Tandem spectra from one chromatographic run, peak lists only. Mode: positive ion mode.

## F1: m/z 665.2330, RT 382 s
m/z 335.1251;0.013, 335.2160;0.014, 337.1037;0.720, 338.1071;0.152, 339.1115;0.016, 351.1192;1.000, 352.1221;0.225, 353.1263;0.028, 369.1938;0.013, 371.2101;0.026

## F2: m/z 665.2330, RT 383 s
m/z 233.0703;0.010, 335.1271;0.013, 335.2187;0.016, 337.1037;0.750, 338.1054;0.147, 339.1083;0.017, 351.1195;1.000, 352.1219;0.212, 353.1254;0.024, 353.1949;0.011, 367.1798;0.014, 371.2091;0.032, 389.2173;0.014, 663.4183;0.017

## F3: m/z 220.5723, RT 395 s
m/z 77.0382;0.088, 95.0494;0.121, 105.0333;0.907, 106.0358;0.044, 150.9843;0.160, 160.9909;0.222, 168.9958;0.146, 179.0013;0.426, 197.0116;0.696, 198.0122;0.093, 209.0280;0.050, 215.0220;1.000, 216.0244;0.074, 219.0181;0.035

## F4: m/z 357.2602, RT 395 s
m/z 95.0482;0.020, 105.0328;0.796, 106.0380;0.039, 149.0583;0.021, 163.0748;1.000, 164.0791;0.049, 197.0093;0.011, 215.0213;0.015, 355.2805;0.016, 357.2601;0.729

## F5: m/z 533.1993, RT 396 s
m/z 105.0327;1.000, 106.0358;0.085, 163.0746;0.761, 164.0783;0.091, 179.0019;0.059, 197.0120;0.082, 215.0218;0.126, 362.1261;0.712, 363.1302;0.085, 399.1085;0.102, 503.1353;0.922, 504.1384;0.297, 505.1414;0.055, 521.1456;0.123

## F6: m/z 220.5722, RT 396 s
m/z 56.9661;0.053, 77.0381;0.100, 95.0482;0.179, 105.0336;0.792, 116.9999;0.067, 150.9814;0.117, 151.9867;0.056, 160.9908;0.134, 168.9932;0.075, 179.0023;0.365, 180.0018;0.060, 197.0113;0.662, 215.0219;1.000, 216.0249;0.092

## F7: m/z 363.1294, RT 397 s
m/z 77.0381;0.016, 91.0531;0.014, 95.0478;0.016, 105.0328;1.000, 106.0362;0.114, 160.9895;0.033, 163.0748;0.402, 164.0777;0.163, 165.0788;0.015, 179.0003;0.068, 197.0116;0.135, 215.0228;0.212, 233.0336;0.018, 255.0547;0.015

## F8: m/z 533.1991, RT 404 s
m/z 105.0327;0.909, 163.0748;1.000, 164.0783;0.112, 215.0215;0.130, 301.1082;0.297, 362.1266;0.871, 363.1291;0.092, 381.0994;0.120, 399.1096;0.463, 400.1119;0.112, 503.1358;0.820, 504.1395;0.253, 521.1459;0.340, 522.1484;0.095

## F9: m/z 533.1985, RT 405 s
m/z 105.0327;0.971, 163.0747;1.000, 164.0780;0.104, 197.0113;0.095, 215.0215;0.138, 301.1082;0.271, 362.1265;0.690, 363.1294;0.090, 381.0998;0.139, 399.1096;0.496, 400.1131;0.123, 503.1357;0.731, 504.1385;0.226, 521.1453;0.267

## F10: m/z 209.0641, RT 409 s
m/z 77.0399;0.126, 95.0486;0.205, 105.0334;1.000, 106.0368;0.083, 149.0573;0.220, 160.9912;0.178, 179.0007;0.248, 197.0125;0.450, 198.0150;0.059

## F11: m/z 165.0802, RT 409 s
m/z 77.0380;0.207, 78.0398;0.021, 95.0484;0.322, 96.0515;0.041, 105.0343;1.000, 106.0370;0.153, 163.0737;0.012

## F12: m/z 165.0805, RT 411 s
m/z 77.0381;0.230, 78.0399;0.028, 84.9590;0.011, 95.0484;0.297, 96.0516;0.038, 105.0345;1.000, 106.0368;0.133, 163.0752;0.028

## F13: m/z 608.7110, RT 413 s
m/z 89.0591;0.662, 121.0642;0.313, 124.0807;0.225, 133.0854;1.000, 144.0762;0.413, 166.0907;0.269, 177.1114;0.613, 247.2051;0.511, 291.2325;0.402, 407.2025;0.431, 451.2281;0.455, 495.2527;0.268, 605.4223;0.565, 606.4253;0.329

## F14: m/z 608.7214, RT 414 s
m/z 89.0612;0.523, 121.0662;0.334, 133.0885;0.969, 144.0797;0.321, 165.0948;0.187, 166.0944;0.251, 177.1160;0.578, 247.2112;0.569, 291.2358;0.399, 407.2115;0.388, 451.2379;0.375, 495.2666;0.293, 605.4344;1.000, 606.4388;0.595

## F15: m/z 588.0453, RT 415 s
m/z 89.0614;0.739, 102.0693;0.199, 121.0669;0.504, 124.0830;0.277, 133.0883;1.000, 144.0796;0.208, 165.0948;0.265, 166.0936;0.166, 177.1153;0.470, 247.2110;0.460, 291.2391;0.263, 407.2131;0.275, 451.2390;0.332, 495.2662;0.265

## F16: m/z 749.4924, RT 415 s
m/z 89.0636;0.084, 121.0696;0.035, 124.0864;0.033, 133.0916;0.189, 144.0836;0.042, 166.0983;0.042, 177.1202;0.087, 247.2170;0.095, 291.2451;0.079, 451.2497;0.034, 746.4728;0.105, 746.9792;0.088, 747.4839;0.046, 749.4832;1.000

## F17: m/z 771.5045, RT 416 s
m/z 89.0632;0.077, 121.0700;0.033, 133.0918;0.151, 144.0829;0.044, 166.0977;0.038, 177.1201;0.072, 247.2170;0.081, 291.2444;0.076, 407.2226;0.031, 451.2503;0.033, 768.4873;0.088, 768.9946;0.092, 769.5023;0.054, 771.4965;1.000

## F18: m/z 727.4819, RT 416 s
m/z 89.0633;0.537, 121.0701;0.262, 124.0862;0.233, 133.0918;1.000, 144.0841;0.237, 166.0981;0.235, 177.1202;0.546, 247.2171;0.631, 291.2457;0.525, 407.2205;0.197, 451.2508;0.220, 724.4589;0.709, 724.9633;0.580, 725.4642;0.309

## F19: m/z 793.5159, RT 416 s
m/z 89.0635;0.079, 133.0916;0.156, 144.0830;0.042, 166.0982;0.041, 177.1200;0.073, 247.2162;0.084, 291.2447;0.076, 407.2210;0.031, 451.2509;0.039, 495.2789;0.029, 790.5020;0.094, 791.0082;0.104, 791.5211;0.062, 793.5112;1.000

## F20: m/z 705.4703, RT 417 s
m/z 89.0640;0.562, 121.0705;0.305, 124.0870;0.186, 133.0925;1.000, 144.0844;0.239, 166.0995;0.204, 177.1215;0.513, 247.2184;0.631, 291.2467;0.440, 365.1548;0.280, 451.2540;0.201, 702.4507;0.818, 702.9526;0.641, 703.4550;0.305

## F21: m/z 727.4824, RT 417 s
m/z 89.0640;0.063, 121.0709;0.035, 133.0926;0.134, 144.0849;0.037, 165.0998;0.028, 166.0994;0.031, 177.1215;0.062, 247.2189;0.082, 291.2471;0.063, 451.2535;0.030, 724.4645;0.108, 724.9675;0.091, 725.4698;0.046, 727.4739;1.000

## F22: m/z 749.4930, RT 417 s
m/z 89.0642;0.073, 121.0709;0.031, 133.0928;0.145, 144.0841;0.052, 166.0991;0.037, 177.1215;0.077, 247.2183;0.082, 291.2464;0.063, 407.2236;0.028, 451.2536;0.037, 746.4791;0.115, 746.9822;0.095, 747.4907;0.048, 749.4882;1.000

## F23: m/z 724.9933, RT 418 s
m/z 89.0640;0.558, 121.0705;0.244, 124.0875;0.155, 133.0930;1.000, 144.0852;0.233, 147.0885;0.160, 165.0992;0.177, 166.0995;0.240, 177.1218;0.495, 221.1507;0.167, 247.2183;0.607, 291.2470;0.516, 407.2252;0.164, 451.2538;0.208

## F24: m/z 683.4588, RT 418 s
m/z 89.0640;0.424, 121.0709;0.277, 133.0927;0.905, 144.0845;0.213, 165.0995;0.181, 166.0992;0.191, 177.1217;0.480, 247.2188;0.547, 291.2472;0.373, 407.2255;0.175, 451.2534;0.185, 680.4358;1.000, 680.9389;0.786, 681.4410;0.361

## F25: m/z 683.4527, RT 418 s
m/z 89.0637;0.066, 121.0712;0.036, 133.0930;0.109, 144.0850;0.034, 166.1001;0.024, 177.1219;0.053, 247.2186;0.063, 291.2483;0.043, 407.2256;0.025, 451.2549;0.027, 680.4377;0.124, 680.9392;0.099, 681.4420;0.047, 683.4469;1.000

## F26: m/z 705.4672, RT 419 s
m/z 89.0643;0.068, 121.0712;0.035, 133.0928;0.123, 144.0849;0.035, 166.1000;0.028, 177.1215;0.055, 247.2191;0.068, 291.2480;0.054, 365.1552;0.032, 451.2552;0.027, 702.4521;0.113, 702.9551;0.089, 703.4559;0.049, 705.4608;1.000

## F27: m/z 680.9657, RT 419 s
m/z 89.0642;0.600, 121.0707;0.308, 133.0928;1.000, 144.0854;0.345, 165.1006;0.215, 166.0997;0.214, 177.1217;0.537, 247.2185;0.704, 291.2473;0.497, 337.1237;0.266, 365.1551;0.548, 407.2259;0.213, 451.2554;0.274, 495.2817;0.189

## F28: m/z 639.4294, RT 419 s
m/z 89.0642;0.356, 121.0711;0.265, 124.0878;0.137, 133.0926;0.693, 144.0846;0.182, 147.0882;0.123, 165.0999;0.135, 177.1220;0.316, 247.2190;0.432, 291.2470;0.270, 451.2551;0.150, 636.4083;1.000, 636.9105;0.710, 637.4128;0.328

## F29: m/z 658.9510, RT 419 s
m/z 89.0643;0.547, 102.0731;0.142, 121.0710;0.363, 133.0928;1.000, 144.0844;0.284, 147.0877;0.163, 165.1001;0.186, 166.0995;0.256, 177.1217;0.500, 247.2190;0.743, 291.2475;0.464, 407.2255;0.207, 451.2547;0.225, 495.2825;0.168

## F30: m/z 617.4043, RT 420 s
m/z 89.0639;0.055, 121.0701;0.044, 133.0926;0.086, 144.0833;0.022, 165.0991;0.021, 177.1211;0.041, 247.2176;0.064, 291.2462;0.033, 407.2230;0.022, 451.2527;0.023, 614.3911;0.173, 614.8925;0.102, 615.3954;0.050, 617.4003;1.000

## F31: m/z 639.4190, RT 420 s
m/z 89.0634;0.054, 121.0703;0.034, 133.0920;0.086, 144.0842;0.024, 165.0988;0.021, 177.1207;0.043, 247.2182;0.051, 291.2465;0.041, 407.2238;0.022, 451.2500;0.026, 636.4048;0.145, 636.9064;0.097, 637.4093;0.046, 639.4140;1.000

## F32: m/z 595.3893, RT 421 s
m/z 89.0637;0.047, 121.0709;0.041, 133.0921;0.079, 144.0839;0.019, 147.0876;0.020, 165.0992;0.022, 177.1209;0.037, 247.2171;0.060, 291.2454;0.031, 451.2521;0.025, 592.3769;0.151, 592.8787;0.102, 593.3791;0.053, 595.3859;1.000

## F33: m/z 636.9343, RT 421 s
m/z 89.0633;0.594, 121.0701;0.352, 133.0923;1.000, 144.0841;0.268, 147.0873;0.179, 165.0998;0.214, 166.0987;0.254, 177.1213;0.450, 247.2173;0.670, 291.2462;0.386, 337.1208;0.359, 407.2242;0.209, 451.2516;0.223, 495.2809;0.182

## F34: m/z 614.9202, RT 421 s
m/z 89.0640;0.309, 121.0704;0.246, 133.0922;0.594, 144.0844;0.185, 147.0880;0.108, 165.0989;0.114, 166.0985;0.127, 177.1210;0.323, 247.2173;0.360, 291.2454;0.224, 319.2398;1.000, 320.2446;0.179, 407.2232;0.125, 451.2519;0.147

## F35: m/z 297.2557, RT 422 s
m/z 67.0577;0.086, 81.0724;0.253, 83.0884;0.065, 93.0735;0.116, 95.0892;0.364, 107.0909;0.071, 109.1057;0.194, 121.1064;0.070, 123.1227;0.059, 135.1226;0.135, 155.1503;0.234, 169.1302;1.000, 170.1339;0.088, 279.2447;0.072

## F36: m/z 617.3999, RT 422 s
m/z 89.0629;0.055, 121.0693;0.035, 133.0915;0.072, 144.0833;0.025, 177.1202;0.039, 247.2166;0.055, 291.2457;0.030, 319.2388;0.363, 320.2424;0.073, 540.0291;0.039, 614.3879;0.155, 614.8900;0.098, 615.3929;0.053, 617.3975;1.000

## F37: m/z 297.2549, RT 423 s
m/z 67.0571;0.167, 81.0730;0.363, 93.0742;0.236, 95.0892;0.622, 107.0890;0.137, 109.1049;0.404, 121.1062;0.175, 135.1221;0.250, 155.1495;0.250, 169.1299;0.923, 169.1663;0.460, 183.1457;1.000, 184.1498;0.131, 251.2471;0.208

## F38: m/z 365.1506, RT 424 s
m/z 105.0368;0.128, 149.0635;0.056, 353.2147;0.123, 365.1513;1.000

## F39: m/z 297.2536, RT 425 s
m/z 79.0561;0.063, 81.0727;0.202, 93.0729;0.102, 95.0885;0.323, 107.0886;0.079, 109.1049;0.176, 121.1051;0.108, 135.1214;0.106, 153.1333;0.100, 169.1291;0.096, 169.1651;0.331, 183.1447;1.000, 184.1486;0.113, 251.2460;0.155

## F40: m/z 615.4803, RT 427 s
m/z 89.0621;0.018, 121.0682;0.010, 133.0904;0.036, 165.0975;0.010, 177.1179;0.023, 247.2158;0.026, 291.2429;0.016, 319.2356;1.000, 320.2393;0.183, 321.2405;0.021, 371.2235;0.015, 613.3805;0.010

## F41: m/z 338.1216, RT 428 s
m/z 95.0888;0.252, 105.0378;0.224, 153.1351;0.212, 273.1098;0.210, 303.1953;0.243, 321.2184;0.500, 335.2004;0.276, 338.1240;1.000

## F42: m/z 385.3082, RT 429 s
m/z 71.0894;0.014, 163.0433;0.014, 251.0941;0.017, 277.1051;0.017, 321.2211;0.047, 339.2339;0.151, 340.2400;0.029, 357.2476;0.109, 358.2500;0.024, 362.2452;0.027, 385.3081;1.000

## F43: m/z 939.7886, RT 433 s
m/z 339.2334;0.044, 353.2146;0.014, 357.2445;0.242, 358.2480;0.049, 371.2244;0.025, 375.2560;0.168, 376.2586;0.031, 635.4804;0.062, 636.4823;0.051, 637.4890;0.024, 639.5107;1.000, 640.5140;0.410, 641.5146;0.089, 642.5153;0.016

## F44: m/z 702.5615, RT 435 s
m/z 85.1046;0.090, 89.0631;0.375, 113.1366;0.069, 117.0958;0.077, 133.0906;1.000, 177.1184;0.559, 221.1463;0.130, 265.1753;0.075, 271.2727;0.078, 315.2993;0.097, 365.1469;0.097, 685.5330;0.280, 686.5399;0.117, 702.5624;0.450

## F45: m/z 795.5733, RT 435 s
m/z 89.0629;0.005, 133.0897;0.007, 793.5056;0.006, 793.5492;0.007, 795.5726;1.000

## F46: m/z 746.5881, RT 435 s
m/z 85.1040;0.127, 89.0630;0.503, 117.0940;0.077, 127.1524;0.086, 133.0906;1.000, 134.0940;0.106, 177.1186;0.558, 183.2189;0.072, 221.1458;0.130, 315.3036;0.096, 547.3511;0.081, 729.5635;0.266, 730.5664;0.117, 746.5908;0.621

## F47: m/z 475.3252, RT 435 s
m/z 85.1049;0.020, 89.0625;0.073, 97.1045;0.019, 133.0900;0.094, 154.0921;0.033, 177.1174;0.062, 251.0886;0.036, 333.1998;0.022, 339.2293;0.018, 472.3148;0.370, 472.8177;0.262, 473.3609;0.644, 473.8179;0.027, 475.3243;1.000

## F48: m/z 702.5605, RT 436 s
m/z 85.1049;0.114, 89.0629;0.460, 113.1369;0.065, 117.0945;0.060, 133.0907;1.000, 177.1188;0.469, 221.1462;0.098, 271.2731;0.067, 315.3000;0.089, 365.1497;0.083, 503.3246;0.095, 685.5336;0.246, 686.5396;0.099, 702.5596;0.453

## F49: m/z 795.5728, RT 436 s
m/z 133.0899;0.010, 793.5510;0.006, 795.5729;1.000

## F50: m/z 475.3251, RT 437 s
m/z 71.0880;0.022, 85.1033;0.031, 89.0632;0.085, 133.0895;0.074, 177.1208;0.025, 251.0820;0.019, 277.1042;0.031, 333.1977;0.026, 377.2244;0.022, 450.3025;0.027, 472.3154;0.400, 472.8184;0.268, 473.3623;0.443, 475.3250;1.000

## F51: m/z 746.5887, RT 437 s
m/z 85.1046;0.098, 89.0627;0.397, 127.1521;0.075, 131.0753;0.090, 133.0905;1.000, 177.1188;0.483, 183.2188;0.090, 221.1470;0.159, 265.1754;0.083, 271.2730;0.100, 315.3024;0.101, 729.5612;0.296, 730.5653;0.103, 746.5895;0.629

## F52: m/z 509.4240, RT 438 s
m/z 85.1037;0.226, 89.0631;0.815, 111.1201;0.081, 117.0955;0.075, 133.0909;1.000, 177.1180;0.310, 221.1467;0.119, 283.1865;0.073, 289.1696;0.068, 327.2140;0.092, 333.1977;0.114, 377.2265;0.086, 465.4025;0.077, 507.3477;0.699

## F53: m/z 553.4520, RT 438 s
m/z 71.0877;0.087, 85.1043;0.184, 89.0630;0.688, 113.1352;0.062, 133.0907;1.000, 134.0948;0.080, 144.0824;0.081, 177.1191;0.428, 221.1516;0.067, 327.2115;0.091, 333.1978;0.071, 371.2424;0.092, 527.3384;0.059, 551.3736;0.293

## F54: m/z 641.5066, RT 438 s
m/z 85.1033;0.174, 87.0474;0.074, 89.0629;0.685, 99.1196;0.058, 113.1368;0.063, 117.0953;0.096, 127.1533;0.082, 133.0909;1.000, 177.1187;0.554, 221.1468;0.090, 271.2728;0.084, 357.2446;0.061, 459.2994;0.077, 639.4294;0.066

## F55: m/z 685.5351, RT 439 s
m/z 71.0885;0.076, 85.1038;0.143, 89.0629;0.586, 113.1357;0.063, 117.0947;0.101, 127.1529;0.089, 131.0743;0.069, 133.0905;1.000, 134.0927;0.083, 177.1188;0.426, 183.2169;0.103, 619.4564;0.066, 682.9276;0.068, 683.4576;0.091

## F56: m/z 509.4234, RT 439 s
m/z 71.0889;0.157, 85.1047;0.216, 87.0465;0.082, 89.0630;1.000, 133.0906;0.924, 144.0849;0.089, 177.1199;0.380, 178.1201;0.085, 221.1470;0.094, 289.1757;0.089, 327.2131;0.204, 333.2017;0.132, 465.3977;0.086, 507.3485;0.325

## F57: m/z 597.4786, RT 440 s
m/z 71.0877;0.070, 85.1042;0.104, 89.0632;0.548, 113.1359;0.070, 117.0954;0.085, 127.1531;0.041, 133.0906;1.000, 134.0940;0.072, 177.1192;0.376, 178.1192;0.060, 183.2175;0.044, 221.1468;0.078, 371.2398;0.044, 595.4070;0.083

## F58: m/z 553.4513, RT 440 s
m/z 71.0877;0.070, 85.1039;0.142, 89.0630;0.537, 90.0653;0.040, 99.1198;0.051, 113.1376;0.039, 127.1535;0.038, 133.0903;1.000, 177.1190;0.404, 221.1485;0.053, 333.2032;0.045, 362.2414;0.045, 371.2403;0.081, 551.3710;0.075

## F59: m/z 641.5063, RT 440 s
m/z 71.0892;0.062, 85.1039;0.167, 89.0630;0.721, 113.1344;0.076, 117.0953;0.071, 127.1518;0.070, 133.0905;1.000, 134.0942;0.085, 177.1189;0.521, 183.2182;0.103, 221.1488;0.116, 315.3019;0.063, 639.4156;0.076, 641.4968;0.054

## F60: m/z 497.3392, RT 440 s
m/z 85.1046;0.024, 89.0635;0.097, 102.0724;0.025, 133.0917;0.087, 144.0836;0.030, 166.0990;0.022, 177.1190;0.047, 277.1081;0.025, 443.3484;0.026, 459.3140;0.026, 494.3282;0.228, 494.8313;0.223, 495.3323;0.069, 497.3383;1.000

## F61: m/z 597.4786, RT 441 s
m/z 71.0882;0.083, 85.1044;0.149, 89.0630;0.564, 117.0953;0.074, 127.1535;0.085, 133.0905;1.000, 134.0931;0.064, 141.1332;0.065, 161.1212;0.054, 177.1189;0.421, 183.2175;0.088, 221.1456;0.096, 281.2637;0.055, 299.2693;0.317

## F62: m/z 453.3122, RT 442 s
m/z 89.0618;0.202, 133.0902;0.181, 177.1190;0.087, 251.0885;0.102, 277.1063;0.087, 355.2295;0.086, 373.2387;0.069, 428.2874;0.090, 428.7890;0.060, 450.3017;0.896, 450.8052;0.556, 451.3020;0.183, 451.8078;0.070, 453.3109;1.000

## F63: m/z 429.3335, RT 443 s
m/z 85.0315;0.042, 89.0633;0.021, 133.0914;0.015, 207.0616;0.022, 233.0804;0.014, 251.0903;0.021, 274.1910;0.013, 277.1068;0.023, 355.2306;0.016, 371.2030;0.022, 406.2739;0.024, 426.3753;0.037, 427.3752;0.022, 429.3345;1.000

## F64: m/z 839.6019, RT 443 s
m/z 133.0901;0.014, 177.1206;0.007, 836.6524;0.007, 839.6013;1.000

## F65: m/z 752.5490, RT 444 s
m/z 751.5452;1.000, 752.5488;0.392

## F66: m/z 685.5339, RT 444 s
m/z 85.1046;0.093, 87.0471;0.053, 89.0627;0.558, 113.1374;0.056, 117.0957;0.072, 127.1531;0.061, 131.0748;0.051, 133.0906;1.000, 134.0947;0.077, 177.1183;0.438, 183.2171;0.131, 221.1464;0.057, 227.2472;0.064, 503.3252;0.056

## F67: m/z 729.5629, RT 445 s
m/z 85.1046;0.134, 89.0628;0.646, 113.1349;0.083, 117.0957;0.116, 127.1525;0.075, 133.0906;1.000, 134.0945;0.072, 177.1194;0.467, 183.2175;0.182, 221.1448;0.110, 227.2427;0.080, 271.2743;0.108, 315.3011;0.081, 729.5603;0.057

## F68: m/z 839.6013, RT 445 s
m/z 133.0900;0.015, 177.1199;0.006, 501.2783;0.009, 836.6484;0.007, 839.6005;1.000

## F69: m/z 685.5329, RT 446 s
m/z 71.0871;0.065, 85.1036;0.090, 89.0627;0.566, 99.1212;0.063, 113.1353;0.083, 117.0945;0.083, 127.1533;0.074, 133.0906;1.000, 177.1188;0.443, 178.1224;0.056, 183.2165;0.178, 221.1462;0.113, 271.2739;0.053, 636.4266;0.056

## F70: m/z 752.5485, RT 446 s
m/z 751.5449;1.000, 752.5486;0.394

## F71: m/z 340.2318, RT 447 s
m/z 105.0364;0.337, 161.0705;0.094, 163.0332;0.093, 163.0813;0.242, 181.0443;0.077, 207.0623;0.191, 225.0741;0.080, 233.0777;0.122, 251.0894;0.302, 277.1064;0.216, 298.2833;0.060, 318.2180;0.101, 321.1349;0.064, 340.2315;1.000

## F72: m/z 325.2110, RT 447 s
m/z 95.0876;0.047, 179.0077;0.063, 215.0322;0.112, 249.0508;0.064, 251.0856;0.062, 325.2119;1.000

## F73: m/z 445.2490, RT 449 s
m/z 177.0351;0.015, 179.0749;0.064, 259.0445;0.054, 287.1139;0.013, 315.1086;0.065, 333.1201;0.044, 343.1776;0.016, 371.1730;0.013, 389.1842;0.092, 390.1877;0.017, 443.3508;1.000, 445.2495;0.202

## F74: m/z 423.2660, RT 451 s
m/z 89.0621;0.019, 106.9929;0.014, 134.9888;0.112, 153.0002;0.483, 154.0044;0.017, 162.9850;0.365, 163.9880;0.014, 171.0111;0.014, 180.9964;1.000, 181.9991;0.046, 199.0074;0.162, 237.0608;0.049, 255.0724;0.012, 311.1364;0.014

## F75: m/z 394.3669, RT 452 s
m/z 71.0876;0.120, 85.1045;0.261, 89.0624;1.000, 99.1205;0.076, 122.1110;0.077, 133.0904;0.875, 134.0862;0.074, 145.1056;0.113, 147.1224;0.093, 151.1014;0.346, 177.1187;0.328, 195.1292;0.955, 337.2162;0.077, 377.3366;0.119

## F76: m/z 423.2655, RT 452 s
m/z 89.0629;0.035, 133.0901;0.024, 134.9890;0.106, 153.0002;0.494, 154.0040;0.018, 162.9848;0.374, 163.9886;0.015, 180.9961;1.000, 181.9998;0.040, 183.0002;0.014, 199.0071;0.175, 237.0616;0.036, 255.0724;0.012, 311.1356;0.016

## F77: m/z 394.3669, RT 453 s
m/z 71.0894;0.125, 85.1044;0.196, 89.0620;0.709, 105.0346;0.114, 107.0741;0.151, 133.0912;0.700, 135.1231;0.076, 151.0991;0.086, 159.1214;0.133, 177.1185;0.204, 183.2146;0.078, 195.1291;1.000, 377.3356;0.085, 391.7714;0.080

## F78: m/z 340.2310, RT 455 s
m/z 105.0372;0.800, 163.0360;0.120, 163.0813;0.535, 181.0464;0.110, 189.0502;0.099, 205.0979;0.098, 207.0616;0.241, 233.0777;0.182, 249.1232;0.107, 251.0876;0.257, 277.1079;0.184, 318.2155;0.200, 338.1171;0.177, 340.2308;1.000

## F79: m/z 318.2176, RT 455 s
m/z 105.0374;0.264, 149.0644;0.505, 150.0688;0.522, 161.0704;0.196, 163.0332;0.226, 183.0837;0.252, 205.0975;0.207, 207.0612;0.450, 227.1115;0.226, 233.0781;0.230, 251.0877;0.505, 277.1059;0.315, 296.2047;0.176, 318.2179;1.000

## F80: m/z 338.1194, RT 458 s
m/z 207.0625;0.214, 215.0346;0.178, 251.0868;0.300, 338.1199;1.000

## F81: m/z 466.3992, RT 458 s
m/z 85.1041;0.169, 89.0624;1.000, 99.1208;0.077, 107.0747;0.065, 133.0906;0.938, 177.1191;0.312, 183.2164;0.068, 195.1293;0.128, 239.1546;0.090, 283.1841;0.160, 463.2173;0.087, 463.3214;0.069, 464.2267;0.069, 464.3250;0.093

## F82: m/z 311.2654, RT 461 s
m/z 95.0873;0.050, 105.0369;0.338, 107.0892;0.042, 149.0641;1.000, 215.0306;0.043, 311.2659;0.118

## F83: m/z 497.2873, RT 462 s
m/z 89.0618;0.021, 133.0886;0.031, 177.1172;0.012, 303.1967;0.013, 367.1503;0.021, 367.2221;0.017, 385.1568;0.011, 395.2181;0.035, 423.2150;0.022, 441.2241;0.109, 442.2260;0.033, 443.3527;0.018, 495.3498;0.012, 497.2867;1.000

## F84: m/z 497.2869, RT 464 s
m/z 89.0615;0.075, 133.0900;0.095, 283.1794;0.035, 367.1489;0.031, 385.1552;0.029, 395.2104;0.035, 441.2263;0.168, 442.2307;0.045, 479.4099;0.027, 494.3656;0.038, 495.3350;0.042, 495.3732;0.026, 497.2868;1.000

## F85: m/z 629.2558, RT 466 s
m/z 89.0630;0.034, 133.0902;0.102, 163.0807;0.045, 177.1155;0.041, 261.1173;0.300, 262.1201;0.038, 287.0967;0.055, 317.1912;0.031, 335.2015;0.067, 409.1385;0.278, 410.1387;0.074, 507.2145;0.141, 508.2184;0.044, 629.2549;1.000

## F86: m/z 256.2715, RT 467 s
m/z 81.0734;0.018, 88.0777;0.101, 102.0946;0.068, 111.0837;0.019, 116.1113;0.039, 158.1585;0.021, 256.2713;1.000

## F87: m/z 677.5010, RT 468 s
m/z 337.1151;0.295, 338.1168;0.041, 339.1185;0.005, 365.0793;0.008, 365.1462;0.519, 366.1499;0.079, 367.1548;0.011, 631.4140;0.008, 675.4418;0.014, 675.4900;0.011, 677.5015;1.000

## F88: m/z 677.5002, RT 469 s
m/z 89.0625;0.008, 177.1171;0.008, 243.1050;0.008, 337.1149;0.345, 338.1178;0.059, 339.1201;0.009, 365.1471;0.753, 366.1505;0.119, 367.1508;0.017, 674.4585;0.008, 675.4719;0.020, 677.4998;1.000

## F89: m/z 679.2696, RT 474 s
m/z 337.1141;0.441, 338.1181;0.108, 365.1462;1.000, 366.1488;0.209, 367.1538;0.027, 677.4999;0.565

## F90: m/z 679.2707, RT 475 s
m/z 243.1096;0.012, 337.1146;0.432, 338.1180;0.106, 339.1209;0.015, 353.2773;0.018, 365.0685;0.017, 365.1473;1.000, 366.1508;0.245, 367.1535;0.038, 367.2036;0.031, 676.4825;0.013, 677.2603;0.011, 677.5002;0.650

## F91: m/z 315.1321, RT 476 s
m/z 77.0402;0.019, 105.0363;0.392, 106.0394;0.015, 149.0200;0.011, 149.0641;1.000, 150.0676;0.131

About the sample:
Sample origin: Homo sapiens
Instrument: maXis
Study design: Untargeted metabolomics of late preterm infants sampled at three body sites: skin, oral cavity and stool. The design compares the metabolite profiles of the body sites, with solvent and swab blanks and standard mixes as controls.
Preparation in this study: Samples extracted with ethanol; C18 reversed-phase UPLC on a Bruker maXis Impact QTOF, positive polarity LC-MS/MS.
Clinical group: healthy late preterm infant
Material: feces
Method: C18 RP-UPLC maXis Impact positive mode
